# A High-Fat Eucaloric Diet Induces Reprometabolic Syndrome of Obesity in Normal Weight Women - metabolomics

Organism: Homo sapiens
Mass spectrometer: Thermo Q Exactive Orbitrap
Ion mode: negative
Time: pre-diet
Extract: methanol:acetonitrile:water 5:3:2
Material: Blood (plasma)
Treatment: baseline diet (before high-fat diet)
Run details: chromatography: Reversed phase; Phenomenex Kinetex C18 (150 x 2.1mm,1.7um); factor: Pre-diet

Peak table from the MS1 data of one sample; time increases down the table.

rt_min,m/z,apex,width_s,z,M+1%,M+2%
1.61,127.995,1.1e5,8,-,-,-
1.61,636.953,7.6e4,5,-,-,-
1.61,568.965,7.5e4,5,-,-,-
1.61,264.971,7.4e4,4,-,-,-
1.61,556.908,6.5e4,4,-,-,-
1.61,141.023,6.3e4,8,-,-,-
1.61,418.975,6.2e4,4,-,-,-
1.61,414.961,5.1e4,6,-,-,-
1.61,124.000,4.7e4,8,-,-,-
1.61,648.878,4.6e4,4,-,-,-
1.61,109.985,4.6e4,9,-,-,-
1.61,706.899,4.4e4,3,-,-,-
1.61,67.986,3.5e4,10,-,-,-
1.61,196.983,2.9e4,4,-,-,-
1.61,616.908,2.9e4,5,-,-,-
1.61,562.937,2.6e4,8,-,-,-
1.61,482.949,2.4e4,8,-,-,-
1.61,579.935,2.3e4,7,-,-,-
1.61,684.895,2.2e4,7,-,-,-
1.61,610.920,2.2e4,4,-,-,-
1.61,582.981,1.9e4,3,-,-,-
1.61,428.941,3.2e5,7,1,11,-
1.61,496.928,1.9e5,6,-,-,-
1.61,526.918,1.6e5,5,-,-,-
1.61,622.937,9.1e4,5,-,-,-
1.61,676.909,6.7e4,5,-,-,-
1.61,638.911,4.4e4,4,-,-,-
1.61,570.924,3.9e4,3,-,-,-
1.61,444.953,3.8e4,6,-,-,-
1.62,390.943,2.2e5,4,1,11,17
1.62,404.959,1.6e5,5,-,-,-
1.62,472.946,1.6e5,5,1,14,15
1.62,594.906,9.8e4,4,-,-,-
1.62,580.890,9.1e4,4,-,-,-
1.62,662.894,6.5e4,4,-,-,-
1.62,376.966,4.8e4,5,-,-,-
1.62,692.883,3.7e4,3,-,-,-
1.62,744.897,3.6e4,6,-,-,-
1.62,511.947,3.5e4,8,-,-,-
1.62,446.912,3.1e4,4,-,-,-
1.62,528.916,2.8e4,4,-,-,-
1.62,618.866,2.8e4,3,-,-,-
1.62,760.870,2.5e4,3,-,-,-
1.63,224.978,2.7e5,6,-,-,-
1.63,414.925,2.3e5,4,-,-,-
1.63,444.915,2.0e5,4,-,-,-
1.63,458.931,1.9e5,4,-,-,-
1.63,512.902,1.6e5,4,-,-,-
1.63,482.913,1.4e5,4,-,-,-
1.63,322.956,1.4e5,5,-,-,-
1.63,332.959,8.9e4,4,-,-,-
1.63,468.897,8.2e4,3,-,-,-
1.63,336.972,8.0e4,4,-,-,-
1.63,542.892,7.7e4,4,-,-,-
1.63,386.930,5.6e4,4,-,-,-
1.63,624.895,5.3e4,4,-,-,-
1.63,400.946,5.3e4,3,-,-,-
1.63,550.900,5.1e4,7,-,-,-
1.63,678.868,4.4e4,3,-,-,-
1.63,420.933,3.7e4,3,-,-,-
1.63,452.903,3.6e4,4,-,-,-
1.63,466.918,3.5e4,6,-,-,-
1.63,618.888,3.5e4,3,-,-,-
1.63,634.862,3.4e4,2,-,-,-
1.63,664.852,3.2e4,3,-,-,-
1.63,534.905,3.2e4,3,-,-,-
1.63,384.916,3.0e4,4,-,-,-
1.63,564.894,2.9e4,2,-,-,-
1.63,632.882,2.9e4,2,-,-,-
1.63,406.957,2.7e4,4,-,-,-
1.63,460.928,2.7e4,4,-,-,-
1.63,498.925,2.6e4,3,-,-,-
1.63,226.976,2.6e4,3,-,-,-
1.63,482.892,2.5e4,3,-,-,-
1.63,694.841,2.4e4,2,-,-,-
1.63,454.917,2.4e4,2,-,-,-
1.63,356.941,2.2e4,2,-,-,-
1.63,324.954,2.2e4,2,-,-,-
1.63,468.933,2.2e4,3,-,-,-
1.63,588.876,2.2e4,2,-,-,-
1.63,398.931,2.1e4,3,-,-,-
1.63,596.904,1.9e4,4,-,-,-
1.63,156.004,1.8e4,8,-,-,-
1.63,430.936,4.0e4,4,-,-,-
1.63,550.879,2.9e4,2,-,-,-
1.63,536.884,2.5e4,4,-,-,-
1.64,376.928,2.5e5,4,1,7,18
1.64,498.887,1.4e5,3,-,-,-
1.64,528.877,8.3e4,3,-,-,-
1.64,566.874,7.2e4,3,-,-,-
1.64,596.864,6.1e4,3,-,-,-
1.64,610.880,5.9e4,4,-,-,-
1.64,416.920,5.4e4,3,-,-,-
1.64,488.920,4.6e4,4,-,-,-
1.64,552.858,3.9e4,2,-,-,-
1.64,500.883,3.5e4,3,-,-,-
1.64,484.908,2.7e4,2,-,-,-
1.64,590.836,2.6e4,2,-,-,-
1.64,680.825,2.6e4,2,-,-,-
1.64,212.961,2.5e4,4,-,-,-
1.64,438.887,2.5e4,2,-,-,-
1.64,354.925,2.1e4,2,-,-,-
1.64,166.011,1.4e4,3,-,-,-
1.64,210.962,2.8e5,5,-,-,-
1.64,362.912,2.7e5,3,-,-,-
1.64,308.940,2.1e5,4,-,-,-
1.64,430.899,1.6e5,3,-,-,-
1.64,416.884,1.4e5,3,-,-,-
1.64,400.910,1.4e5,4,-,-,-
1.64,220.965,1.4e5,5,-,-,-
1.64,514.861,9.4e4,3,-,-,-
1.64,392.902,9.3e4,3,-,-,-
1.64,318.943,9.0e4,4,-,-,-
1.64,250.955,9.0e4,4,-,-,-
1.64,460.889,9.0e4,3,-,-,-
1.64,213.085,8.8e4,13,-,-,-
1.64,484.871,8.2e4,3,-,-,-
1.64,402.904,7.8e4,3,-,-,-
1.64,406.917,6.9e4,3,-,-,-
1.64,474.904,6.6e4,3,-,-,-
1.64,348.933,5.6e4,5,-,-,-
1.64,568.832,5.5e4,2,-,-,-
1.64,582.848,5.4e4,2,-,-,-
1.64,372.915,5.3e4,3,-,-,-
1.64,522.848,5.2e4,2,-,-,-
1.64,114.979,4.6e4,7,-,-,-
1.64,182.967,4.4e4,7,-,-,-
1.64,432.895,4.3e4,3,-,-,-
1.64,370.899,4.1e4,4,-,-,-
1.64,606.810,3.9e4,2,-,-,-
1.64,544.851,3.9e4,2,-,-,-
1.64,468.876,3.6e4,3,-,-,-
1.64,612.838,3.6e4,2,-,-,-
1.64,296.922,3.5e4,4,-,-,-
1.64,536.864,3.3e4,3,-,-,-
1.64,486.867,3.3e4,2,-,-,-
1.64,470.892,2.8e4,3,-,-,-
1.64,558.867,2.7e4,2,-,-,-
1.64,462.886,2.5e4,2,-,-,-
1.64,316.928,2.5e4,5,-,-,-
1.64,626.854,2.5e4,2,-,-,-
1.64,514.899,2.4e4,2,-,-,-
1.64,566.853,2.2e4,2,-,-,-
1.64,674.798,2.1e4,2,-,-,-
1.64,68.994,2.0e4,6,-,-,-
1.64,254.968,2.0e4,2,-,-,-
1.64,506.874,1.9e4,2,-,-,-
1.65,348.896,3.4e5,3,1,6,19
1.65,294.924,2.9e5,3,-,-,-
1.65,378.886,1.4e5,3,-,-,-
1.65,304.927,1.4e5,4,-,-,-
1.65,100.998,1.3e5,3,-,-,-
1.65,432.858,1.3e5,3,-,-,-
1.65,446.873,1.2e5,2,-,-,-
1.65,388.889,8.9e4,4,-,-,-
1.65,500.845,8.3e4,2,-,-,-
1.65,418.879,7.1e4,3,-,-,-
1.65,538.822,6.7e4,2,-,-,-
1.65,454.861,6.4e4,2,-,-,-
1.65,324.914,6.2e4,3,-,-,-
1.65,530.835,6.2e4,2,-,-,-
1.65,364.909,4.9e4,3,-,-,-
1.65,622.783,4.8e4,2,-,-,-
1.65,598.822,4.5e4,2,-,-,-
1.65,240.952,4.3e4,4,-,-,-
1.65,638.757,4.1e4,2,-,-,-
1.65,456.876,3.8e4,2,-,-,-
1.65,552.837,3.8e4,3,-,-,-
1.65,380.884,3.4e4,2,-,-,-
1.65,584.806,3.3e4,2,-,-,-
1.65,476.863,3.3e4,2,-,-,-
1.65,310.938,3.1e4,3,-,-,-
1.65,568.811,3.0e4,2,-,-,-
1.65,448.870,3.0e4,2,-,-,-
1.65,516.857,2.9e4,2,-,-,-
1.65,620.825,2.7e4,2,-,-,-
1.65,400.889,2.7e4,4,-,-,-
1.65,338.930,2.5e4,2,-,-,-
1.65,312.896,2.2e4,2,-,-,-
1.65,394.899,2.1e4,2,-,-,-
1.65,666.810,2.0e4,2,-,-,-
1.65,416.863,2.0e4,3,-,-,-
1.66,364.870,2.2e5,3,-,-,-
1.66,236.939,2.0e5,4,-,-,-
1.66,320.901,1.8e5,4,-,-,-
1.66,310.898,8.3e4,3,-,-,-
1.66,470.834,6.9e4,3,-,-,-
1.66,226.936,6.9e4,4,-,-,-
1.66,516.819,5.9e4,2,-,-,-
1.66,448.832,5.8e4,3,-,-,-
1.66,554.796,5.4e4,3,-,-,-
1.66,462.847,5.0e4,2,-,-,-
1.66,472.850,4.9e4,2,-,-,-
1.66,394.860,3.8e4,2,-,-,-
1.66,488.824,3.2e4,2,-,-,-
1.66,502.842,2.6e4,2,-,-,-
1.66,500.824,2.4e4,2,-,-,-
1.66,546.809,2.3e4,2,-,-,-
1.66,129.975,2.3e4,5,-,-,-
1.66,450.829,2.3e4,2,-,-,-
